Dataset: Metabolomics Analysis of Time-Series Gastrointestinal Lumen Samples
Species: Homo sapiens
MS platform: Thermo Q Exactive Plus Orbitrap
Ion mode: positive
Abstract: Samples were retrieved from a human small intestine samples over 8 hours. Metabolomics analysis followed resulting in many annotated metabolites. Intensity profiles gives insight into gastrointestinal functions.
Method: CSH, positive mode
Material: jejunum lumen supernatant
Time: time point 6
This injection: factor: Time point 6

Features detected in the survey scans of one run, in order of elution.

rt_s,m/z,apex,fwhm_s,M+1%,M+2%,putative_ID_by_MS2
11,130.1596,1.4e6,4,-,-,C8H20N+
13,130.1595,1.2e6,2,-,-,C8H20N+
14,135.1020,5.9e5,7,-,-,
22,225.2100,7.0e5,2,-,-,
23,232.0283,1.0e6,2,-,-,
23,365.1068,2.8e6,2,16,-,
23,393.1187,2.5e6,1,-,-,
23,395.1345,1.8e6,1,-,-,
23,533.3276,1.7e6,2,-,-,
23,183.0870,1.7e6,2,-,-,
23,647.1610,1.1e6,2,-,-,
23,479.1201,9.3e5,2,23,-,
23,570.3118,8.0e5,2,29,-,
23,360.1515,7.2e5,2,-,-,
23,374.1307,6.8e5,2,-,-,
23,379.0859,6.6e5,2,-,-,
23,263.0766,5.7e5,2,-,-,
24,501.1022,1.6e6,2,28,-,
24,346.1775,1.2e6,2,20,-,
24,231.0656,9.7e5,1,-,-,
24,625.1790,8.6e5,2,32,-,
24,345.0805,6.5e5,2,-,-,
24,205.0690,1.2e8,2,7,1,
24,203.0535,1.2e7,1,7,7,
24,387.1487,3.6e6,2,14,-,
24,413.2021,1.7e6,2,13,26,
24,317.0854,1.6e6,2,12,-,
24,355.1014,8.5e5,2,-,-,
24,261.0591,6.7e5,3,-,-,
24,144.1024,6.4e5,3,-,-,
24,277.1016,5.6e5,2,-,-,
25,136.0487,4.9e6,2,-,-,
25,219.0846,3.8e6,2,-,-,
25,155.0544,2.6e6,2,-,-,
25,221.0430,2.3e6,2,-,-,
25,140.0687,1.4e6,1,-,-,
25,409.1847,1.4e6,2,17,-,
25,217.1054,1.1e6,2,-,-,
25,449.1799,8.6e5,2,25,-,
25,236.0733,8.6e5,4,15,-,
25,226.9522,6.4e5,2,-,-,
25,323.1015,5.6e5,4,-,-,
25,173.0791,2.6e6,2,-,-,
25,251.1376,1.7e6,4,-,-,C11H20N2NaO3+
25,174.0532,1.5e6,3,11,-,
25,151.0972,1.3e6,3,-,-,
25,195.1235,1.1e6,4,10,-,
25,166.0870,6.8e5,5,6,-,
25,132.1024,6.4e5,4,-,-,
25,163.1235,9.4e5,2,-,-,
26,152.0711,6.9e7,4,9,-,C8H10NO2+
26,533.3275,5.2e6,2,31,4,
26,141.0009,3.6e6,6,-,-,
26,498.2902,1.1e6,2,32,-,
26,516.3009,1.0e6,2,21,-,
26,570.3119,9.7e5,2,36,-,
26,200.0744,5.7e5,3,-,-,
26,181.0726,5.6e5,4,-,-,
27,130.1595,1.2e7,3,0,-,C8H20N+
27,227.1762,4.1e6,3,13,-,
27,283.1527,3.1e6,2,15,-,C13H24NaO5+
27,131.1629,1.2e6,2,-,-,
27,229.1555,1.2e6,3,14,-,
27,197.1291,1.1e6,3,-,-,
27,399.2005,8.8e5,2,19,-,
27,193.1443,8.1e5,2,-,-,
27,195.0884,8.1e5,3,-,-,
27,306.2286,7.9e5,2,17,-,
27,355.1741,7.4e5,3,18,-,
27,501.1020,7.2e5,3,29,-,
27,123.1172,7.1e5,2,-,-,
27,453.3452,6.8e5,2,26,-,
27,480.2796,6.5e5,2,-,-,
27,135.1020,1.1e6,5,8,9,
27,169.1229,6.6e5,2,-,-,
28,517.3324,1.1e7,2,30,4,
28,464.2846,1.0e7,2,31,-,
28,482.2952,4.1e6,2,29,3,
29,522.2880,1.2e6,3,35,-,
29,545.3643,6.8e5,2,31,17,
29,544.2701,5.9e5,2,37,-,
29,500.3057,7.4e6,2,29,4,
29,180.1025,1.1e6,2,-,-,
29,302.2337,9.8e5,2,21,-,
30,207.1598,2.8e6,2,10,-,C10H23O4+
30,432.3130,1.6e6,3,34,-,
30,414.3023,1.5e6,2,27,-,
30,334.2236,1.4e6,2,15,-,
30,575.3747,1.0e6,2,-,-,
30,226.1810,1.1e6,2,-,-,
30,244.1916,7.8e5,2,-,-,
30,224.1864,7.2e5,2,-,-,
31,466.3179,7.3e7,2,30,5,
31,483.3446,2.1e7,2,29,5,C26H47N2O6+
31,448.3073,2.0e7,2,30,4,C26H42NO5+
31,953.6115,1.6e7,2,59,-,C52H86N2NaO12+
31,430.2966,1.6e7,2,30,2,C26H40NO4+
31,948.6563,1.2e7,2,59,-,
31,511.3761,1.1e7,2,32,6,
31,488.3000,7.2e6,2,30,5,C26H43NNaO6+
